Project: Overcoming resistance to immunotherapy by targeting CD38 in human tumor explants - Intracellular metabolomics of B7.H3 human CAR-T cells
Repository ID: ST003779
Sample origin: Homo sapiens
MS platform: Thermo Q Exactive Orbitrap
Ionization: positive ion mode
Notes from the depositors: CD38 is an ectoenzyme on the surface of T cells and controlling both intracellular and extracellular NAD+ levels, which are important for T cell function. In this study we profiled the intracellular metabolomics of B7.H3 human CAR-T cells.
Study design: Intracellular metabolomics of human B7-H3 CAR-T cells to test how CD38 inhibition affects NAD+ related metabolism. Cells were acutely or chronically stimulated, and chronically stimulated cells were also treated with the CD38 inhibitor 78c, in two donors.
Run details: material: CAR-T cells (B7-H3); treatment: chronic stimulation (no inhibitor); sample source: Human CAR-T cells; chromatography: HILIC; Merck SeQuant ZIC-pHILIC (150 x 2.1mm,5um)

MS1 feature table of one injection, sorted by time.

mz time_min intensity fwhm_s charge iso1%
196.061 8.41 6.1e5 13 - -
279.059 8.41 5.9e5 10 - -
250.086 8.41 4.7e5 13 - -
151.050 8.41 4.7e5 9 - -
179.082 8.41 3.7e5 30 - -
296.098 8.43 8.4e5 16 - -
242.077 8.43 5.0e5 20 - -
160.061 8.43 4.4e5 16 - -
346.088 8.43 2.6e5 10 - -
180.087 8.45 2.2e6 24 - -
228.098 8.45 1.3e6 14 - -
269.040 8.45 1.2e6 8 - -
333.093 8.45 1.2e6 10 - -
259.093 8.45 9.3e5 15 - -
133.106 8.45 8.5e5 58 - -
209.004 8.45 8.2e5 21 - -
211.019 8.45 7.8e5 10 - -
376.135 8.45 7.8e5 28 1 18
181.009 8.45 7.4e5 9 - -
321.093 8.45 6.3e5 30 - -
305.098 8.45 6.3e5 17 - -
303.082 8.45 4.9e5 15 - -
295.114 8.45 4.7e5 50 - -
115.076 8.45 3.6e5 49 - -
378.114 8.45 3.3e5 8 - -
206.103 8.45 3.2e5 13 - -
235.081 8.45 2.9e5 54 - -
356.109 8.45 2.8e5 18 - -
230.085 8.45 2.5e5 12 - -
361.125 8.45 2.4e5 17 - -
248.077 8.47 1.1e6 23 - -
328.105 8.47 8.8e5 8 - -
112.040 8.47 8.0e5 12 - -
333.060 8.47 6.9e5 7 - -
212.104 8.47 6.4e5 13 - -
354.084 8.47 5.7e5 12 - -
181.061 8.47 5.1e5 12 - -
495.140 8.47 4.3e5 12 - -
374.120 8.47 2.6e5 14 - -
359.039 8.47 2.5e5 7 - -
264.072 8.47 2.4e5 24 - -
138.080 8.47 2.4e5 5 - -
326.089 8.48 1.4e6 10 - -
303.050 8.48 1.4e6 7 - -
199.072 8.48 1.0e6 12 - -
331.045 8.48 7.8e5 9 - -
297.098 8.48 6.5e5 8 - -
238.083 8.48 6.1e5 13 - -
319.024 8.48 4.5e5 8 - -
359.109 8.48 3.5e5 13 - -
273.072 8.48 2.8e5 23 - -
356.100 8.48 2.8e5 8 - -
325.031 8.48 2.7e5 6 - -
281.068 8.48 2.7e5 6 - -
129.066 8.50 1.0e6 14 - -
403.147 8.50 1.0e6 12 - -
190.071 8.50 8.9e5 15 - -
248.124 8.50 8.0e5 53 - -
150.066 8.50 6.9e5 10 - -
262.092 8.50 5.2e5 18 - -
325.093 8.50 4.2e5 9 - -
260.077 8.50 4.1e5 25 - -
241.082 8.50 3.9e5 22 - -
404.131 8.50 3.9e5 17 - -
197.093 8.50 3.4e5 29 - -
302.053 8.50 3.1e5 7 - -
125.035 8.50 3.0e5 9 - -
226.180 8.50 2.9e5 49 - -
228.135 8.50 2.9e5 28 - -
315.082 8.50 2.7e5 15 - -
183.099 8.50 2.7e5 12 - -
166.071 8.52 1.6e6 27 - -
328.078 8.52 1.6e6 10 1 15
127.050 8.52 1.2e6 14 - -
357.141 8.52 1.2e6 15 1 16
247.140 8.52 1.0e6 12 - -
220.082 8.52 1.0e6 21 - -
226.071 8.52 8.9e5 10 - -
332.146 8.52 8.0e5 23 - -
128.034 8.52 6.8e5 43 - -
322.077 8.52 6.8e5 25 - -
211.108 8.52 5.5e5 21 - -
239.067 8.52 5.3e5 20 - -
208.082 8.52 5.2e5 12 - -
242.114 8.52 4.4e5 43 - -
285.072 8.52 4.2e5 21 - -
388.105 8.52 3.7e5 8 - -
166.061 8.52 3.6e5 10 - -
259.140 8.52 3.4e5 14 - -
138.055 8.52 3.3e5 17 - -
229.118 8.52 3.1e5 49 - -
350.060 8.52 3.0e5 10 - -
386.120 8.52 2.9e5 31 - -
284.982 8.52 2.9e5 12 - -
216.087 8.52 2.9e5 17 - -
266.064 8.52 2.8e5 10 - -
208.061 8.52 2.7e5 12 - -
313.176 8.52 2.7e5 38 - -
166.050 8.52 2.7e5 14 - -
330.130 8.52 2.7e5 25 - -
402.068 8.52 2.6e5 10 - -
194.103 8.54 2.3e6 29 1 9
191.067 8.54 1.7e6 24 - -
257.077 8.54 1.4e6 23 1 14
229.130 8.54 1.1e6 25 - -
282.119 8.54 9.2e5 9 - -
410.084 8.54 8.3e5 10 - -
261.072 8.54 5.9e5 12 - -
264.108 8.54 5.8e5 8 - -
278.087 8.54 5.5e5 26 - -
243.098 8.54 3.8e5 10 - -
421.184 8.54 3.5e5 18 - -
213.095 8.54 3.5e5 21 - -
266.087 8.54 3.4e5 17 - -
272.088 8.54 3.2e5 31 - -
160.024 8.54 3.2e5 16 - -
171.040 8.54 2.9e5 13 - -
134.081 8.54 2.5e5 13 - -
309.110 8.54 2.4e5 6 - -
215.067 8.56 1.5e6 10 - -
172.061 8.56 9.3e5 18 - -
202.071 8.56 9.0e5 17 - -
302.099 8.56 7.7e5 13 - -
218.066 8.56 6.5e5 22 - -
276.072 8.56 4.9e5 25 - -
231.050 8.56 4.1e5 10 - -
287.088 8.56 3.9e5 22 - -
260.124 8.56 3.6e5 28 - -
195.062 8.56 3.6e5 16 - -
294.082 8.56 3.3e5 24 - -
188.056 8.56 3.2e5 12 - -
162.040 8.56 2.5e5 16 - -
225.072 8.56 2.5e5 23 - -
178.035 8.56 2.4e5 16 - -
246.109 8.58 9.4e5 16 - -
263.000 8.58 4.8e5 15 - -
346.125 8.58 4.3e5 18 - -
261.061 8.58 3.2e5 21 - -
304.067 8.58 3.1e5 17 - -
348.055 8.58 2.7e5 5 - -
165.080 8.58 2.6e5 8 - -
258.045 8.60 2.2e6 7 - -
203.055 8.60 1.3e6 6 - -
195.077 8.60 7.9e5 18 - -
336.022 8.60 7.3e5 7 - -
200.056 8.60 5.6e5 73 - -
289.055 8.60 5.5e5 18 - -
303.069 8.60 5.0e5 14 - -
338.342 8.60 5.0e5 20 1 31
243.048 8.60 4.8e5 12 - -
257.049 8.60 4.7e5 7 - -
235.030 8.60 4.5e5 10 - -
364.017 8.60 4.2e5 10 - -
298.113 8.60 3.3e5 8 - -
342.120 8.60 3.1e5 9 - -
201.040 8.60 2.7e5 9 - -
288.055 8.60 2.6e5 6 - -
227.055 8.60 2.4e5 17 - -
164.056 8.62 6.2e5 18 - -
140.034 8.62 3.8e5 12 - -
246.061 8.62 3.7e5 12 - -
353.100 8.62 2.8e5 8 - -
324.093 8.62 2.6e5 12 - -
156.029 8.64 2.2e6 16 1 7
174.040 8.64 2.0e6 17 - -
143.034 8.64 1.1e6 13 - -
263.087 8.64 9.5e5 15 - -
341.060 8.64 9.3e5 8 - -
307.066 8.64 8.2e5 20 - -
306.082 8.64 7.6e5 10 - -
146.045 8.64 7.1e5 16 - -
238.092 8.64 6.5e5 14 - -
147.040 8.64 6.3e5 9 - -
232.043 8.64 5.5e5 21 - -
269.061 8.64 4.2e5 16 - -
221.066 8.64 4.1e5 13 - -
294.119 8.64 3.1e5 9 - -
185.045 8.64 2.7e5 13 - -
166.084 8.64 2.7e5 18 - -
381.095 8.64 2.4e5 7 - -
203.055 8.66 1.6e6 6 1 11
148.061 8.66 1.5e6 29 - -
236.014 8.66 1.5e6 10 - -
147.077 8.66 8.5e5 24 - -
214.032 8.66 6.2e5 14 - -
84.045 8.66 4.7e5 22 - -
130.050 8.66 4.1e5 44 - -
449.039 8.66 4.0e5 7 - -
209.077 8.66 3.2e5 17 - -
191.103 8.66 2.8e5 10 - -
251.988 8.66 2.8e5 10 - -
314.085 8.66 2.7e5 8 - -
307.027 8.68 5.8e5 10 - -
189.985 8.68 5.1e5 10 - -
110.024 8.68 3.1e5 20 - -
403.010 8.68 2.7e5 6 - -
147.029 8.70 1.4e6 9 - -
274.093 8.70 1.1e6 12 - -
129.018 8.70 6.4e5 8 - -
397.126 8.70 3.8e5 7 - -
